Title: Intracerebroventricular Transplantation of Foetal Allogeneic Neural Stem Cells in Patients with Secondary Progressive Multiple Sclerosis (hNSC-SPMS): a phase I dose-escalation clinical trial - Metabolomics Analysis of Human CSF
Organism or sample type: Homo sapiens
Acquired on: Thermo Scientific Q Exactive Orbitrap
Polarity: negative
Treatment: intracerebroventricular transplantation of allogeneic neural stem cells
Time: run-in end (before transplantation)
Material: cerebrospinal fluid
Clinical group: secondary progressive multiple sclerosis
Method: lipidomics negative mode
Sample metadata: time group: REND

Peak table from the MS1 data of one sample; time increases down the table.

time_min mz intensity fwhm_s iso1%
0.06 298.1775 8.5e3 6 -
0.06 207.0772 8.7e3 5 -
0.06 523.0803 6.9e3 2 -
0.08 299.1517 9.0e3 2 -
0.08 271.1667 7.3e3 3 -
0.08 167.0193 8.1e3 3 -
0.08 214.1891 7.8e3 3 -
0.08 225.1356 7.8e3 3 -
0.09 133.0508 8.5e3 7 -
0.10 172.0509 9.6e3 6 -
0.10 207.8781 9.1e3 5 -
0.10 304.1672 8.5e3 4 -
0.10 301.0262 8.1e3 4 -
0.10 232.1553 7.9e3 3 -
0.10 320.1983 7.8e3 3 -
0.10 204.1236 7.0e3 4 -
0.10 144.1020 8.5e3 6 -
0.10 248.1042 7.6e3 3 -
0.11 242.1399 9.2e3 7 -
0.11 314.1626 8.5e3 2 -
0.11 175.1333 8.0e3 5 -
0.11 201.1240 7.7e3 3 -
0.11 277.1562 7.7e3 3 -
0.11 228.0888 6.6e3 5 -
0.12 210.0881 9.7e3 2 -
0.12 189.1239 9.0e3 6 -
0.12 156.0769 8.8e3 5 -
0.12 172.8890 8.0e3 6 -
0.12 226.1086 7.9e3 5 -
0.12 182.1180 7.6e3 3 -
0.12 201.1130 7.2e3 3 -
0.12 282.1826 1.1e4 4 -
0.12 249.1247 1.1e4 6 -
0.12 173.0924 1.0e4 4 -
0.12 183.0668 9.4e3 6 -
0.12 134.0600 8.7e3 3 -
0.12 319.1779 8.6e3 6 -
0.12 183.1384 7.5e3 2 -
0.12 256.8202 7.2e3 3 -
0.13 372.0657 1.1e4 2 -
0.13 136.0393 8.1e3 2 -
0.13 163.0504 8.1e3 2 -
0.13 466.1121 7.4e3 4 -
0.14 238.8917 8.7e3 5 -
0.14 150.0744 8.5e3 3 -
0.14 290.1516 9.6e3 4 -
0.14 150.0119 8.7e3 4 -
0.14 179.0706 8.4e3 2 -
0.22 645.1315 1.1e5 9 -
0.22 532.9545 8.8e4 6 -
0.24 200.9448 1.1e5 7 -
0.24 316.9871 1.0e5 12 -
0.24 320.8848 9.9e4 11 -
0.26 288.9424 1.1e5 5 -
0.26 736.6945 1.1e5 6 -
0.26 275.0544 1.0e5 7 -
0.26 640.5979 1.0e5 6 -
0.26 606.6013 1.0e5 5 -
0.26 818.7793 9.4e4 6 -
0.26 496.7598 9.3e4 5 -
0.26 740.7716 8.0e4 8 -
0.28 714.6464 1.1e5 5 -
0.28 516.7248 1.1e5 5 -
0.28 354.9117 8.5e4 9 -
0.31 782.8684 1.1e5 9 -
0.31 460.8483 1.0e5 11 -
0.31 488.9282 1.0e5 9 -
0.31 728.8210 9.9e4 5 -
0.31 518.9175 9.1e4 10 -
0.31 588.9423 8.5e4 5 -
0.31 570.9321 8.4e4 9 -
0.33 163.0603 1.1e5 6 -
0.33 706.8593 1.0e5 6 -
0.33 391.0719 8.5e4 6 -
0.33 600.9214 8.2e4 6 -
0.33 357.0163 7.9e4 5 -
0.35 673.0284 1.1e5 5 -
0.35 486.8916 9.5e4 6 -
0.35 774.9957 9.5e4 5 -
0.35 914.8749 8.8e4 5 -
0.35 648.9852 8.6e4 5 -
0.35 674.9428 7.9e4 6 -
0.35 676.9780 7.1e4 6 -
0.35 500.9520 7.0e4 6 -
0.37 320.9973 1.1e5 7 -
0.37 592.9395 1.1e5 6 -
0.37 796.8780 1.1e5 3 -
0.37 536.9337 1.0e5 7 -
0.37 510.9358 9.7e4 4 -
0.37 701.0234 8.7e4 5 -
0.37 730.9322 8.6e4 5 -
0.37 402.8913 7.6e4 7 -
0.37 985.0085 7.5e4 4 -
0.37 484.9206 7.2e4 6 -
0.37 756.9455 7.1e4 4 -
0.37 812.9392 6.2e4 4 -
0.39 618.9370 1.1e5 7 -
0.39 762.9622 1.0e5 3 -
0.39 598.9554 9.7e4 5 -
0.39 372.9275 9.4e4 7 -
0.39 902.9242 9.3e4 4 -
0.39 700.9401 8.7e4 5 -
0.39 524.9959 8.4e4 6 -
0.39 442.9931 8.2e4 7 -
0.39 262.9295 8.2e4 5 -
0.39 926.9676 8.1e4 3 -
0.39 224.9336 7.5e4 6 -
0.39 731.0130 7.3e4 5 -
0.39 782.9434 6.3e4 4 -
0.39 806.9879 5.9e4 4 -
0.39 1008.9708 5.1e4 3 -
0.39 614.9032 4.5e4 3 -
0.39 712.9635 4.4e4 4 -
0.40 516.9522 8.4e4 2 -
0.40 434.9486 7.8e4 4 -
0.40 204.9702 7.0e4 4 -
0.40 344.9585 6.9e4 5 -
0.40 352.9455 6.7e4 3 -
0.40 360.9899 6.6e4 6 -
0.40 600.9710 6.1e4 4 -
0.40 402.9170 5.4e4 4 -
0.41 314.9690 1.1e5 7 -
0.41 495.0079 1.0e5 7 -
0.41 426.9614 9.6e4 5 -
0.41 754.9769 7.3e4 5 -
0.41 518.9676 5.5e4 3 -
0.41 436.9646 4.0e4 3 -
0.41 635.0001 3.3e4 4 -
0.41 783.0263 3.1e4 4 -
0.41 348.8825 2.9e4 4 -
0.42 224.0317 9.8e4 4 -
0.42 529.0380 4.6e4 9 -
0.42 145.0972 4.5e4 14 -
0.42 255.1076 4.3e4 5 -
0.42 249.0233 3.8e4 3 -
0.42 282.9581 3.1e4 12 -
0.42 227.1011 4.1e4 8 -
0.42 242.1761 4.1e4 5 -
0.42 132.0556 3.7e4 50 -
0.42 232.1090 3.2e4 44 -
0.42 159.0668 3.1e4 36 -
0.42 340.9875 2.8e4 6 -
0.42 576.9520 2.8e4 2 -
0.43 220.1089 4.3e4 45 -
0.43 246.1248 3.2e4 41 -
0.43 138.0549 3.2e4 54 -
0.43 161.0711 3.1e4 57 -
0.43 235.1200 2.9e4 44 -
0.43 611.0411 2.7e4 8 -
0.43 133.0396 2.4e4 42 -
0.43 316.9865 2.3e4 4 -
0.44 188.0823 5.4e4 51 -
0.44 173.1036 5.1e4 15 -
0.44 208.1087 4.7e4 49 -
0.44 192.1137 4.7e4 57 -
0.44 194.0929 4.7e4 44 -
0.44 358.9953 3.4e4 10 -
0.44 205.0977 3.1e4 53 -
0.44 381.0095 3.0e4 18 -
0.44 463.0120 2.9e4 13 -
0.44 247.1201 2.5e4 40 -
0.44 213.1241 2.3e4 43 -
0.44 449.0312 2.0e4 8 -
0.44 248.1406 5.9e4 64 -
0.44 215.0933 2.8e4 46 -
0.44 175.0617 2.2e4 30 -
0.44 227.0041 1.9e4 10 -
0.44 160.0507 1.6e4 39 -
0.45 176.0822 7.0e4 61 -
0.45 250.1561 3.4e4 61 -
0.45 259.0828 2.4e4 6 -
0.45 201.0776 1.5e4 40 -
0.46 181.0975 8.4e4 111 -
0.46 222.1244 6.1e4 114 -
0.46 299.0065 4.7e4 30 -
0.46 205.1089 4.1e4 50 -
0.46 176.9801 3.8e4 8 -
0.46 229.1093 3.5e4 40 -
0.46 274.1565 2.2e4 10 -
0.46 264.1355 2.1e4 54 -
0.47 216.1138 2.3e4 57 -
0.47 178.9775 1.4e4 7 -
0.47 202.0980 4.8e4 50 -
0.47 252.1354 2.6e4 48 -
0.47 294.9924 1.3e4 14 -
0.49 158.9381 3.1e4 54 -
0.49 201.9404 1.4e4 37 -
0.49 241.1095 1.3e4 37 -
0.49 258.1359 1.2e4 3 -
0.50 204.1138 4.7e4 55 -
0.50 302.1624 1.1e4 36 -
0.51 219.1248 2.4e4 40 -
0.51 165.2618 2.1e4 3 -
0.51 279.1717 1.5e4 7 -
0.51 290.1515 1.4e4 39 -
0.51 235.1087 1.3e4 3 -
0.51 207.0882 1.2e4 30 -
0.51 249.1357 2.7e4 45 -
0.51 152.9671 2.3e4 10 -
0.51 218.1295 1.8e4 39 -
